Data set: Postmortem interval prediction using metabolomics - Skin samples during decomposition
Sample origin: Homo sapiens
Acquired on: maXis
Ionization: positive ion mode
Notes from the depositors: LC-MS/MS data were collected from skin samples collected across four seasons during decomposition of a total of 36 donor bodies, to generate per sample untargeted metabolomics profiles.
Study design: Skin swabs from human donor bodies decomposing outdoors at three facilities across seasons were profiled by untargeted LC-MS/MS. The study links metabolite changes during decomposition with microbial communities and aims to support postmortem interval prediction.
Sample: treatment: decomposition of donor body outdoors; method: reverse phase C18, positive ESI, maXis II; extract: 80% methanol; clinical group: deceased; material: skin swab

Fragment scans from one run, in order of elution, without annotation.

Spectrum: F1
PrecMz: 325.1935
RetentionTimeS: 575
mzs: [215.888,228.887,261.904,277.252,279.910,323.114,325.195]
intensities: [14,11,15,18,16,11,100]

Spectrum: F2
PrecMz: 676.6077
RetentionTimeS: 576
mzs: [183.098,195.126,227.173,227.211,283.262,284.251,285.265,337.044,337.104,361.204,365.133,366.135,673.514,674.523]
intensities: [10,10,10,9,100,17,14,13,56,10,64,21,9,10]

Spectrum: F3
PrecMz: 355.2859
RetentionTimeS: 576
mzs: [161.080,209.144,353.155,353.252,355.284]
intensities: [22,29,28,21,100]

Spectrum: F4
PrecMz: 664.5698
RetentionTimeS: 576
mzs: [150.138,175.107,197.128,227.066,227.200,228.207,277.185,325.200,383.197,465.349,628.566,661.472,662.805,664.571]
intensities: [7,7,7,7,100,11,7,10,7,10,7,7,7,62]

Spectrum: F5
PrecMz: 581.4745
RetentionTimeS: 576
mzs: [125.101,173.135,189.114,299.254,336.271,395.372,411.302,411.350,411.374,412.363,413.362,547.427,579.477,581.476]
intensities: [15,15,21,16,19,24,32,56,83,20,17,14,17,100]

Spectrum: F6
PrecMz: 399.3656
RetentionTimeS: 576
mzs: [97.060,153.092,163.070,177.134,178.120,200.155,211.148,217.104,219.214,229.191,260.198,321.170,397.363,399.361]
intensities: [10,6,7,17,6,6,11,6,7,6,6,7,12,100]

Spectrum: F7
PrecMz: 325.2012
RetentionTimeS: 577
mzs: [138.973,163.153,284.916,325.198]
intensities: [16,3,11,100]

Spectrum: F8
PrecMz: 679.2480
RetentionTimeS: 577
mzs: [183.101,283.261,284.188,284.263,337.103,338.112,361.247,365.139,366.133,369.232,660.543,676.603,677.553,677.613]
intensities: [11,49,10,10,41,14,7,100,23,8,7,37,8,10]

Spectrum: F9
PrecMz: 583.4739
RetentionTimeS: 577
mzs: [134.088,262.257,263.236,279.712,281.247,323.255,395.368,396.373,411.363,412.367,562.508,563.521,581.474,583.466]
intensities: [8,8,7,7,8,10,12,10,43,12,9,9,100,10]

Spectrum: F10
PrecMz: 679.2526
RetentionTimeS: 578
mzs: [117.093,269.170,283.256,284.255,337.100,338.047,338.101,365.136,366.133,379.251,676.547,676.609,677.529,677.626]
intensities: [7,9,35,16,37,10,7,100,35,15,8,24,9,18]

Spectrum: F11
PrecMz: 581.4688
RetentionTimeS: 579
mzs: [136.081,165.145,262.250,263.253,264.246,280.245,280.268,281.240,309.225,411.363,562.490,562.525,564.516,581.474]
intensities: [5,6,13,10,7,4,8,4,4,5,5,10,5,100]

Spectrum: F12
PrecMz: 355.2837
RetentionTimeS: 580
mzs: [222.058,323.341,355.281]
intensities: [17,5,100]

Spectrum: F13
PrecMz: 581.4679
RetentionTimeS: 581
mzs: [162.128,228.210,251.239,253.168,256.157,262.253,291.247,323.246,411.348,562.503,562.534,563.505,579.483,581.471]
intensities: [3,3,3,3,3,11,3,3,4,7,5,3,5,100]

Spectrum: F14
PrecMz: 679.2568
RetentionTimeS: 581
mzs: [283.211,283.259,284.269,337.054,337.101,338.102,339.111,365.134,366.151,379.247,676.611,677.482,677.556,677.607]
intensities: [19,56,19,12,65,30,25,100,33,17,46,13,26,15]

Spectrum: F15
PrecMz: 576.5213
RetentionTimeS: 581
mzs: [227.199,228.204,261.148,262.262,320.277,337.103,337.237,365.136,377.283,377.308,433.370,501.173,559.496,562.517]
intensities: [100,37,11,15,8,7,8,15,7,10,7,10,9,9]

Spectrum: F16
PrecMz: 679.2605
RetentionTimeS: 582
mzs: [94.071,99.045,167.100,255.221,274.233,283.243,284.243,315.216,337.107,365.134,366.145,367.150,677.537,677.597]
intensities: [7,7,7,8,8,24,11,7,38,100,43,8,10,12]

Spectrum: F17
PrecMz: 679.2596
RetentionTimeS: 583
mzs: [218.166,271.203,278.235,283.264,284.268,337.103,338.106,365.099,365.139,366.124,366.157,367.143,445.227,676.615]
intensities: [6,6,6,24,15,45,10,29,100,18,13,9,8,16]

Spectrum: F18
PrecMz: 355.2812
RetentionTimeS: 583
mzs: [222.036,222.054,242.229,260.850,317.211,352.331,353.227,355.279]
intensities: [11,13,13,12,11,5,20,100]

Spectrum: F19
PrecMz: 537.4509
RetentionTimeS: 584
mzs: [135.114,262.257,278.076,279.224,282.266,327.813,327.906,354.792,489.712,489.796,493.277,518.471,520.452,535.565]
intensities: [62,100,53,58,92,73,33,59,30,100,67,61,59,84]

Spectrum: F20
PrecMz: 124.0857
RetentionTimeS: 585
mzs: [123.047,123.086,124.086,124.207]
intensities: [3,5,100,1]

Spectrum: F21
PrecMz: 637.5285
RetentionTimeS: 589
mzs: [99.119,111.081,117.094,135.100,233.171,244.831,285.262,325.186,337.106,338.099,389.270,635.456,635.499,637.536]
intensities: [5,5,5,6,5,6,5,14,17,6,6,6,6,100]

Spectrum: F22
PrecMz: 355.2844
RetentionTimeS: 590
mzs: [179.066,191.108,222.059,279.242]
intensities: [100,77,78,78]

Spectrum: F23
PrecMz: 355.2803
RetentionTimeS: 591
mzs: [163.123,180.054,222.040,283.173,303.843,352.696,353.174,355.281]
intensities: [7,4,10,10,4,4,6,100]

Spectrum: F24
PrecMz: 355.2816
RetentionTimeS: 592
mzs: [222.048,288.092,309.258,352.860]
intensities: [51,100,25,75]

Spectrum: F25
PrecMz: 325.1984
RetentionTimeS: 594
mzs: [158.973,197.876,202.841,221.124,223.082,259.100,261.876,279.904,284.819,325.196]
intensities: [7,5,4,7,4,6,2,5,4,100]

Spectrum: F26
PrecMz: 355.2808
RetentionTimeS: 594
mzs: [206.888,222.047,261.920,355.284]
intensities: [3,12,10,100]

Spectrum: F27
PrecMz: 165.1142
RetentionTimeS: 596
mzs: [85.021,105.034,107.069,115.959,123.080,125.991,143.963,143.994,144.115,148.084,149.076,155.965]
intensities: [21,59,37,37,63,100,45,49,12,45,36,73]

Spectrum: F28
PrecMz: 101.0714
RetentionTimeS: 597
mzs: [80.050,88.021,90.956,97.033,99.054,101.072]
intensities: [10,16,9,8,2,100]

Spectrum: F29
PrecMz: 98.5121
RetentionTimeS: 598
mzs: [86.996,87.013,90.512,90.946,94.746,98.513]
intensities: [16,25,16,10,11,100]

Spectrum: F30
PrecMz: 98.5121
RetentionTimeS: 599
mzs: [82.995,86.974,87.010,90.945,96.011,96.997,97.011]
intensities: [23,25,39,54,100,21,26]

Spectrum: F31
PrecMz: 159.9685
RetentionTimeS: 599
mzs: [86.954,90.949,97.118,113.967,125.962,130.956,131.976,132.962,133.997,141.902,141.964,146.962,147.963,159.970]
intensities: [20,21,21,18,24,23,48,22,15,17,22,26,18,100]

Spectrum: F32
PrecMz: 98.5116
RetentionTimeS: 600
mzs: [79.001,86.998,89.959,90.894,90.949,96.991,97.003]
intensities: [5,100,18,6,68,37,26]
